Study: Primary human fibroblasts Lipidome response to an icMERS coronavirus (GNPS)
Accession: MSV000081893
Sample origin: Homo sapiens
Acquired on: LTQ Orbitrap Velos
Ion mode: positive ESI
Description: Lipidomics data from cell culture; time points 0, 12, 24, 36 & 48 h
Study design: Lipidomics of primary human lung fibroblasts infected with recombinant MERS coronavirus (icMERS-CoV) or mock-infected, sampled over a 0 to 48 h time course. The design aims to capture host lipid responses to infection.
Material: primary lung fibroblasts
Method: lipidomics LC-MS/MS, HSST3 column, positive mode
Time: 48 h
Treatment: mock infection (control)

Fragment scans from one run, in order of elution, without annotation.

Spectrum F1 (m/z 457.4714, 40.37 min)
(149.076, 74) | (193.127, 74) | (203.210, 71) | (219.235, 77) | (271.220, 95) | (289.261, 82) | (296.310, 191) | (325.317, 155) | (327.244, 65) | (356.400, 87) | (369.292, 92) | (396.760, 69) | (399.349, 108) | (401.224, 640) | (402.213, 240) | (411.361, 75) | (413.348, 66) | (421.372, 85) | (422.442, 86) | (439.366, 999) | (440.375, 400) | (457.476, 598)

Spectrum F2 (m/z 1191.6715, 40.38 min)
(170.996, 58) | (261.028, 999) | (279.038, 311) | (321.048, 140) | (380.246, 151) | (394.262, 45) | (452.268, 30) | (542.299, 616) | (884.605, 679) | (900.579, 913) | (1147.691, 119) | (1173.670, 40) | (1191.679, 153)

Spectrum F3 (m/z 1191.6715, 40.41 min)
(542.320, 141) | (780.599, 40) | (884.719, 318) | (900.695, 999) | (1173.769, 95)

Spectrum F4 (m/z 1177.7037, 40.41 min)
(884.607, 147) | (885.610, 434) | (886.612, 999) | (1133.717, 111) | (1177.706, 96)

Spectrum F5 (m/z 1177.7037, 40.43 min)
(884.757, 151) | (885.763, 433) | (886.723, 999) | (887.482, 43) | (1159.822, 61)

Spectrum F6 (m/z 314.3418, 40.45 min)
(296.328, 999)

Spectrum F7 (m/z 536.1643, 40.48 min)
(104.107, 87) | (147.065, 35) | (149.045, 634) | (167.055, 177) | (184.073, 69) | (221.084, 112) | (223.063, 84) | (225.042, 100) | (239.095, 70) | (281.051, 605) | (299.061, 999) | (326.965, 75) | (341.017, 68) | (344.976, 343) | (359.028, 131) | (415.036, 129)

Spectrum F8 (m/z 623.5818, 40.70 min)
(203.167, 30) | (228.180, 34) | (269.217, 44) | (286.211, 999) | (337.264, 569) | (339.258, 344) | (511.484, 34) | (547.562, 400) | (563.368, 38) | (565.432, 31) | (567.499, 104) | (591.562, 30) | (605.600, 148) | (606.644, 64)

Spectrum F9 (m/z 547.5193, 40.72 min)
(210.156, 999) | (210.814, 75) | (227.209, 313) | (512.661, 37) | (529.632, 100) | (530.594, 879)

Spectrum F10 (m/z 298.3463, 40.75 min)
(71.078, 580) | (115.085, 44) | (141.887, 36) | (156.142, 46) | (169.190, 56) | (197.143, 41) | (214.223, 37) | (220.152, 36) | (222.154, 38) | (235.074, 55) | (238.190, 96) | (239.189, 108) | (240.040, 91) | (252.281, 59) | (254.032, 50) | (256.089, 78) | (262.235, 149) | (263.202, 145) | (270.205, 112) | (270.842, 40) | (280.318, 999) | (281.286, 227)

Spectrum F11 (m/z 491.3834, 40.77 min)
(123.078, 41) | (379.401, 43) | (403.348, 56) | (417.365, 50) | (431.521, 143) | (433.444, 195) | (434.510, 104) | (435.420, 160) | (445.546, 59) | (447.422, 37) | (449.526, 46) | (473.505, 999) | (474.511, 123) | (483.066, 48)

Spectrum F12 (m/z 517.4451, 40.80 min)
(363.343, 187) | (405.339, 999) | (445.434, 49) | (502.436, 130)

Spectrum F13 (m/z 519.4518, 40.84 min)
(252.258, 31) | (363.396, 102) | (364.380, 264) | (365.360, 158) | (405.402, 219) | (406.382, 999) | (407.378, 977) | (435.504, 31) | (446.451, 74) | (447.462, 64) | (463.368, 49) | (501.605, 110) | (502.680, 30) | (503.517, 214) | (504.506, 224)

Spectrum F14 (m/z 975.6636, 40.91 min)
(255.244, 282) | (283.354, 226) | (309.330, 500) | (349.093, 218) | (453.403, 177) | (471.200, 176) | (607.576, 192) | (687.796, 182) | (713.865, 242) | (741.371, 289) | (772.321, 263) | (830.076, 193) | (845.091, 240) | (865.892, 186) | (890.767, 999) | (895.972, 315) | (917.271, 241) | (918.706, 269) | (922.903, 290) | (943.063, 279) | (957.713, 836) | (958.731, 594)

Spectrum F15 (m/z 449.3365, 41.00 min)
(109.080, 67) | (123.058, 89) | (151.146, 49) | (165.124, 51) | (207.230, 38) | (267.176, 37) | (291.268, 35) | (323.359, 42) | (349.361, 36) | (361.361, 52) | (373.377, 48) | (389.388, 83) | (391.458, 97) | (392.405, 33) | (393.383, 154) | (403.482, 63) | (407.413, 35) | (417.413, 80) | (430.530, 52) | (431.503, 999) | (432.343, 94) | (433.184, 88)

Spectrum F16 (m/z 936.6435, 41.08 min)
(528.428, 56) | (529.346, 51) | (585.432, 52) | (638.233, 53) | (639.373, 69) | (676.504, 53) | (677.525, 68) | (693.557, 73) | (694.604, 239) | (695.459, 298) | (732.575, 158) | (733.557, 415) | (749.638, 163) | (750.601, 809) | (751.557, 999) | (788.559, 91) | (789.605, 184) | (806.900, 168) | (807.728, 153) | (845.659, 177) | (863.541, 97) | (901.764, 155)

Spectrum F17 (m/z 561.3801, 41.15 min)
(135.066, 59) | (219.234, 49) | (237.274, 56) | (251.232, 86) | (265.285, 49) | (279.131, 49) | (293.251, 55) | (325.335, 52) | (449.467, 295) | (459.539, 48) | (487.541, 100) | (501.511, 113) | (503.498, 167) | (505.460, 87) | (515.543, 55) | (517.593, 78) | (525.493, 144) | (526.468, 77) | (529.571, 68) | (542.511, 292) | (543.532, 999) | (544.413, 159)

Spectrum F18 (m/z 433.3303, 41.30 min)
(85.087, 478) | (99.044, 212) | (127.042, 761) | (141.084, 777) | (149.066, 92) | (208.994, 41) | (274.053, 43) | (275.097, 805) | (289.079, 999) | (293.144, 499) | (307.186, 458) | (315.388, 61) | (318.850, 46) | (320.958, 285) | (322.946, 192) | (335.351, 60) | (363.419, 44) | (375.402, 64) | (377.384, 49) | (414.706, 47) | (415.405, 272) | (416.384, 80)

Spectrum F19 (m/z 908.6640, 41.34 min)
(227.156, 674) | (227.801, 44) | (255.228, 999) | (487.376, 33) | (515.436, 40) | (890.852, 53) | (891.770, 195)

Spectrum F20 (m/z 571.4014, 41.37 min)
(95.085, 33) | (102.091, 135) | (103.095, 51) | (123.116, 429) | (124.120, 242) | (311.294, 124) | (312.297, 251) | (313.300, 198) | (368.351, 315) | (369.354, 767) | (370.358, 999) | (371.360, 110) | (396.373, 53)

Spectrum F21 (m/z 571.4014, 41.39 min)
(312.347, 32) | (368.396, 320) | (369.402, 755) | (370.386, 999) | (371.425, 153) | (452.490, 32) | (513.489, 37) | (515.375, 58) | (527.490, 37) | (552.804, 96) | (553.567, 193) | (554.587, 72) | (563.039, 55)

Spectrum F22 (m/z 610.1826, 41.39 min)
(149.045, 165) | (167.055, 43) | (221.084, 252) | (239.094, 162) | (266.999, 31) | (281.050, 125) | (285.009, 272) | (299.061, 204) | (344.976, 47) | (355.069, 999) | (400.984, 109) | (415.036, 103) | (418.994, 76)

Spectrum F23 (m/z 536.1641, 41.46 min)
(104.107, 155) | (149.045, 554) | (167.055, 151) | (184.073, 87) | (221.084, 108) | (223.063, 106) | (225.043, 40) | (239.094, 63) | (281.050, 583) | (299.061, 999) | (326.965, 55) | (341.017, 83) | (344.976, 250) | (359.028, 154) | (415.036, 378)

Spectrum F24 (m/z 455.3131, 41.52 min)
(155.128, 102) | (175.163, 77) | (183.199, 149) | (217.189, 83) | (245.117, 179) | (267.273, 109) | (287.324, 75) | (315.253, 165) | (329.242, 174) | (353.354, 116) | (367.291, 78) | (395.402, 148) | (397.160, 136) | (399.328, 308) | (409.473, 112) | (413.419, 573) | (423.360, 179) | (427.466, 80) | (436.506, 307) | (437.444, 999) | (438.426, 304) | (446.968, 73)

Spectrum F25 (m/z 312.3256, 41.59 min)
(81.105, 42) | (109.146, 45) | (111.142, 58) | (121.106, 56) | (123.120, 34) | (163.149, 40) | (180.161, 37) | (185.179, 48) | (190.091, 35) | (192.199, 72) | (200.150, 43) | (202.178, 79) | (206.198, 32) | (223.945, 33) | (238.240, 33) | (240.211, 57) | (256.306, 97) | (266.282, 65) | (270.304, 131) | (283.283, 42) | (294.201, 999) | (295.254, 350)

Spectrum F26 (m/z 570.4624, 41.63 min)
(102.091, 44) | (123.117, 485) | (124.120, 206) | (311.294, 88) | (312.297, 132) | (313.300, 38) | (329.324, 48) | (368.351, 443) | (369.354, 999) | (370.358, 346) | (395.370, 60) | (570.461, 141)

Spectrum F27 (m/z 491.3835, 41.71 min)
(123.065, 38) | (193.222, 44) | (415.498, 30) | (417.484, 65) | (431.399, 238) | (433.513, 137) | (434.521, 120) | (435.424, 43) | (445.518, 66) | (447.469, 45) | (455.477, 82) | (459.490, 41) | (461.469, 42) | (463.702, 41) | (472.545, 90) | (473.522, 999) | (474.384, 110) | (483.136, 45)

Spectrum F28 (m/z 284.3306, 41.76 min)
(83.113, 29) | (135.106, 27) | (186.159, 63) | (186.998, 37) | (210.220, 30) | (224.239, 234) | (225.216, 37) | (226.138, 44) | (230.252, 28) | (231.204, 47) | (234.980, 28) | (239.271, 56) | (242.287, 64) | (249.286, 89) | (266.247, 854) | (267.186, 429) | (284.335, 999)

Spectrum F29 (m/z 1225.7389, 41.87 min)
(395.427, 90) | (543.776, 122) | (615.131, 135) | (640.893, 81) | (717.603, 84) | (733.811, 78) | (811.839, 163) | (860.863, 67) | (868.481, 88) | (899.673, 92) | (911.777, 68) | (912.812, 95) | (951.950, 158) | (991.034, 80) | (1034.883, 77) | (1084.972, 149) | (1111.982, 90) | (1140.930, 274) | (1174.974, 86) | (1177.630, 116) | (1207.833, 999) | (1208.804, 160)

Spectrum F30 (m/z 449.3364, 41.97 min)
(109.097, 43) | (123.064, 115) | (151.097, 61) | (165.182, 51) | (179.181, 35) | (267.246, 31) | (323.330, 35) | (389.384, 83) | (391.399, 159) | (393.352, 101) | (403.441, 42) | (405.433, 31) | (407.438, 32) | (413.406, 91) | (421.506, 37) | (430.467, 62) | (431.439, 999) | (432.356, 92) | (433.191, 53)

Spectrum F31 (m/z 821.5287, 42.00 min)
(95.085, 51) | (120.967, 34) | (135.116, 58) | (184.073, 367) | (185.076, 53) | (210.975, 35) | (213.166, 36) | (227.201, 86) | (255.232, 38) | (269.226, 70) | (293.224, 94) | (301.933, 35) | (309.279, 59) | (311.236, 214) | (339.288, 999) | (367.261, 88) | (376.875, 36) | (385.273, 255) | (433.766, 38) | (483.246, 66) | (567.195, 37) | (821.528, 124)

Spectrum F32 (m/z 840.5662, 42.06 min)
(184.054, 55) | (227.250, 39) | (437.332, 90) | (438.342, 70) | (487.326, 51) | (509.325, 104) | (510.323, 151) | (633.699, 44) | (653.695, 51) | (655.042, 83) | (655.670, 999) | (656.448, 40) | (660.230, 53) | (674.760, 41) | (739.669, 51) | (753.681, 78) | (781.604, 179) | (782.615, 71) | (804.651, 103) | (805.604, 40) | (806.712, 151) | (822.627, 433)

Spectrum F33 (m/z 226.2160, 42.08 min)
(86.097, 284) | (100.128, 247) | (136.120, 64) | (138.108, 44) | (141.158, 156) | (150.093, 368) | (155.179, 67) | (166.116, 645) | (167.170, 999) | (168.211, 114) | (180.155, 57) | (191.074, 34) | (193.222, 41) | (198.182, 70) | (208.165, 267) | (209.264, 280)

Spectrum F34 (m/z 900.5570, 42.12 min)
(219.198, 92) | (295.294, 90) | (309.371, 160) | (441.292, 81) | (481.494, 100) | (497.311, 115) | (715.697, 999) | (716.456, 120) | (728.150, 96) | (752.329, 107) | (760.751, 79) | (799.751, 132) | (813.643, 284) | (814.713, 170) | (815.581, 277) | (826.698, 94) | (842.605, 252) | (849.566, 85) | (864.556, 128) | (865.706, 131) | (882.661, 879) | (883.802, 393)

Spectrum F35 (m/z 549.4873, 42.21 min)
(123.143, 34) | (211.198, 98) | (237.251, 60) | (265.244, 175) | (321.328, 65) | (437.264, 54) | (475.499, 62) | (489.508, 109) | (491.474, 77) | (493.276, 999) | (494.176, 35) | (513.564, 46) | (531.459, 539) | (532.495, 59) | (541.254, 97)

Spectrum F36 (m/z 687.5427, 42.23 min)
(184.054, 999) | (430.134, 68) | (431.149, 111) | (432.201, 123) | (589.604, 40) | (669.550, 188) | (670.521, 57)

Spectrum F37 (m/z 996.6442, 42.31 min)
(255.279, 248) | (427.234, 145) | (695.814, 151) | (728.546, 266) | (742.906, 147) | (841.728, 158) | (851.742, 177) | (863.914, 266) | (868.741, 218) | (901.582, 175) | (904.746, 148) | (911.607, 262) | (922.517, 161) | (933.765, 173) | (937.099, 432) | (937.910, 268) | (961.530, 162) | (964.822, 145) | (973.571, 520) | (978.814, 999) | (979.871, 536) | (988.006, 250)

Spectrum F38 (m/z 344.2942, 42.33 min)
(244.110, 36) | (254.257, 607) | (281.232, 42) | (286.354, 38) | (309.191, 125) | (312.262, 32) | (314.160, 47) | (326.033, 486) | (327.174, 999) | (328.141, 43) | (329.313, 45)

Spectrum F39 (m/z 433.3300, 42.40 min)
(85.098, 362) | (99.083, 160) | (127.083, 589) | (141.063, 660) | (149.009, 107) | (195.113, 114) | (275.102, 915) | (289.079, 999) | (293.157, 249) | (306.333, 41) | (307.198, 290) | (315.362, 72) | (319.077, 34) | (320.991, 158) | (322.919, 117) | (349.403, 33) | (375.433, 49) | (415.419, 195) | (416.277, 55)

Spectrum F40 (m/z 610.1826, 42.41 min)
(149.045, 158) | (167.055, 43) | (221.084, 259) | (227.200, 155) | (239.094, 158) | (255.231, 172) | (256.235, 33) | (266.998, 33) | (281.050, 131) | (283.263, 140) | (284.266, 31) | (285.009, 274) | (299.061, 218) | (344.976, 48) | (355.069, 999) | (400.984, 106) | (415.035, 91) | (418.994, 76)

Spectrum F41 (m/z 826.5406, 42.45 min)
(184.009, 974) | (441.360, 73) | (523.565, 78) | (542.423, 82) | (578.815, 58) | (641.687, 269) | (708.762, 68) | (725.693, 144) | (727.031, 88) | (728.692, 66) | (732.605, 86) | (739.589, 335) | (741.680, 168) | (750.588, 106) | (765.738, 76) | (766.623, 60) | (767.626, 362) | (768.630, 149) | (780.610, 58) | (791.982, 64) | (792.785, 160) | (808.738, 999)

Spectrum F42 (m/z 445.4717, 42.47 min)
(132.107, 999) | (307.193, 73) | (315.193, 43) | (427.429, 148) | (428.444, 32) | (429.161, 354)

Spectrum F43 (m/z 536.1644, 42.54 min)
(104.107, 66) | (149.045, 486) | (167.055, 148) | (184.073, 32) | (221.084, 104) | (223.063, 102) | (225.042, 36) | (239.095, 59) | (281.050, 583) | (299.061, 999) | (326.964, 42) | (341.017, 79) | (344.976, 204) | (359.028, 156) | (415.036, 448)

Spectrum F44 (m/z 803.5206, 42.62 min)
(184.091, 255) | (185.061, 52) | (199.226, 49) | (293.293, 49) | (311.249, 66) | (339.304, 999) | (385.344, 460) | (465.350, 153) | (475.547, 47) | (613.602, 44) | (649.633, 80) | (662.766, 96) | (677.584, 88) | (679.568, 52) | (716.643, 55) | (729.726, 122) | (743.698, 56) | (744.610, 44) | (745.730, 41) | (760.393, 138) | (785.666, 919) | (786.660, 77)

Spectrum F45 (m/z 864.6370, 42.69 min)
(227.179, 733) | (255.199, 999) | (463.268, 169) | (509.251, 337) | (515.412, 39) | (846.845, 54) | (847.763, 265)

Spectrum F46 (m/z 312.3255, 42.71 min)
(108.127, 36) | (109.099, 36) | (121.162, 63) | (123.100, 49) | (124.140, 36) | (139.140, 38) | (180.191, 64) | (195.242, 39) | (198.211, 35) | (229.105, 51) | (237.244, 47) | (240.200, 74) | (252.231, 139) | (253.120, 32) | (254.246, 60) | (265.224, 44) | (267.024, 75) | (276.232, 71) | (284.312, 359) | (294.259, 999) | (295.193, 428) | (302.935, 82)

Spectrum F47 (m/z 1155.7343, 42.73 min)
(701.562, 334) | (719.718, 244) | (749.559, 246) | (752.184, 218) | (797.457, 207) | (815.558, 525) | (826.019, 161) | (851.143, 361) | (864.975, 177) | (917.635, 243) | (945.614, 241) | (972.764, 155) | (986.879, 248) | (1056.677, 198) | (1058.073, 201) | (1070.917, 458) | (1117.869, 135) | (1119.972, 346) | (1138.052, 999) | (1139.598, 783) | (1142.826, 710) | (1147.100, 423)

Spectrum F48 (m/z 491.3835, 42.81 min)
(393.418, 46) | (403.332, 43) | (417.445, 78) | (431.428, 302) | (433.477, 130) | (435.439, 68) | (447.513, 48) | (455.484, 101) | (456.394, 32) | (459.465, 76) | (461.407, 33) | (472.506, 60) | (473.491, 999) | (482.754, 32)

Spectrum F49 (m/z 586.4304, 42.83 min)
(341.420, 110) | (359.098, 70) | (369.332, 82) | (447.535, 71) | (455.494, 80) | (457.363, 143) | (461.230, 59) | (468.486, 87) | (472.499, 90) | (474.481, 122) | (487.508, 74) | (499.407, 58) | (527.487, 72) | (528.442, 224) | (529.564, 74) | (530.499, 114) | (540.538, 105) | (541.599, 64) | (551.580, 160) | (568.485, 999) | (569.416, 696) | (578.107, 110)

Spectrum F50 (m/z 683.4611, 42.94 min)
(264.219, 275) | (311.342, 213) | (314.317, 304) | (502.545, 448) | (552.803, 563) | (556.672, 190) | (557.583, 183) | (558.608, 362) | (559.526, 213) | (562.990, 261) | (563.762, 400) | (585.693, 415) | (607.542, 294) | (623.522, 337) | (624.553, 423) | (625.714, 396) | (627.647, 395) | (647.683, 233) | (649.731, 211) | (664.792, 304) | (665.543, 999) | (666.471, 445)

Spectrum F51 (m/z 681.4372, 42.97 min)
(184.073, 999) | (185.077, 77) | (227.199, 34) | (283.263, 61) | (323.258, 41) | (363.171, 98) | (419.233, 35) | (556.469, 475) | (557.472, 287)

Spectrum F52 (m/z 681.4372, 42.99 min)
(184.071, 273) | (227.195, 60) | (323.359, 82) | (363.293, 83) | (375.251, 47) | (419.370, 78) | (475.519, 59) | (551.394, 58) | (556.533, 999) | (557.563, 681) | (561.674, 82) | (569.537, 108) | (583.613, 63) | (593.475, 60) | (605.474, 62) | (621.579, 102) | (623.563, 124) | (625.372, 158) | (649.663, 52) | (662.631, 86) | (663.672, 316) | (664.729, 78)

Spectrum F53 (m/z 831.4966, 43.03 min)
(265.161, 30) | (283.044, 999) | (284.018, 52) | (311.347, 38) | (549.614, 367) | (571.593, 341) | (589.564, 72) | (646.610, 56) | (813.627, 57) | (814.525, 31)

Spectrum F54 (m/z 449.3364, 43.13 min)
(109.071, 59) | (123.126, 107) | (151.062, 63) | (165.165, 49) | (179.124, 44) | (308.304, 30) | (309.270, 40) | (361.411, 31) | (389.476, 53) | (391.362, 127) | (393.319, 63) | (403.496, 53) | (405.350, 34) | (407.491, 36) | (413.469, 99) | (430.469, 60) | (431.479, 999) | (432.443, 83) | (433.235, 50)

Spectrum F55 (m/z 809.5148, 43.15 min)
(184.122, 62) | (227.188, 41) | (255.306, 99) | (283.330, 160) | (284.335, 48) | (311.267, 89) | (312.348, 40) | (479.382, 60) | (623.609, 140) | (624.598, 999) | (626.635, 31) | (668.681, 76) | (711.624, 40) | (724.630, 290) | (749.658, 75) | (750.701, 239) | (751.812, 79) | (787.749, 48) | (791.635, 205) | (792.682, 146) | (800.656, 51)

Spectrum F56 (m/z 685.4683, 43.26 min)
(149.044, 507) | (167.055, 156) | (184.073, 310) | (221.084, 414) | (222.084, 189) | (225.042, 438) | (226.043, 157) | (239.094, 292) | (285.009, 298) | (286.009, 189) | (299.060, 187) | (300.062, 137) | (341.016, 536) | (342.017, 474) | (355.069, 384) | (356.070, 488) | (359.027, 999) | (360.028, 996) | (401.984, 117) | (429.087, 126) | (430.087, 216) | (502.457, 124)

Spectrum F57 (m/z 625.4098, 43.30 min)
(201.004, 45) | (251.039, 110) | (341.119, 98) | (387.193, 92) | (411.336, 96) | (503.450, 79) | (515.384, 319) | (517.425, 410) | (533.383, 452) | (568.414, 61) | (569.385, 308) | (607.456, 999)

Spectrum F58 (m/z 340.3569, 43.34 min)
(95.133, 47) | (97.099, 41) | (121.156, 33) | (135.143, 34) | (242.215, 35) | (248.310, 53) | (265.324, 62) | (266.302, 81) | (283.294, 999) | (284.147, 79) | (294.316, 30) | (296.355, 44) | (298.348, 55) | (304.268, 79) | (322.289, 428) | (323.364, 186)

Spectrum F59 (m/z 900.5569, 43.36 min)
(281.229, 267) | (309.304, 326) | (483.481, 160) | (544.277, 208) | (623.595, 175) | (715.731, 999) | (737.742, 170) | (750.618, 262) | (759.605, 246) | (777.845, 204) | (781.066, 138) | (791.727, 140) | (813.724, 339) | (815.512, 337) | (839.975, 143) | (840.610, 169) | (842.768, 325) | (856.563, 229) | (868.825, 192) | (871.094, 164) | (882.519, 809) | (883.712, 988)

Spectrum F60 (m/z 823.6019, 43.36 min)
(123.117, 130) | (184.073, 41) | (202.107, 154) | (283.263, 55) | (284.185, 191) | (324.217, 35) | (340.321, 999) | (366.336, 57) | (402.212, 105) | (422.399, 31) | (623.498, 337) | (705.577, 35) | (823.603, 442)
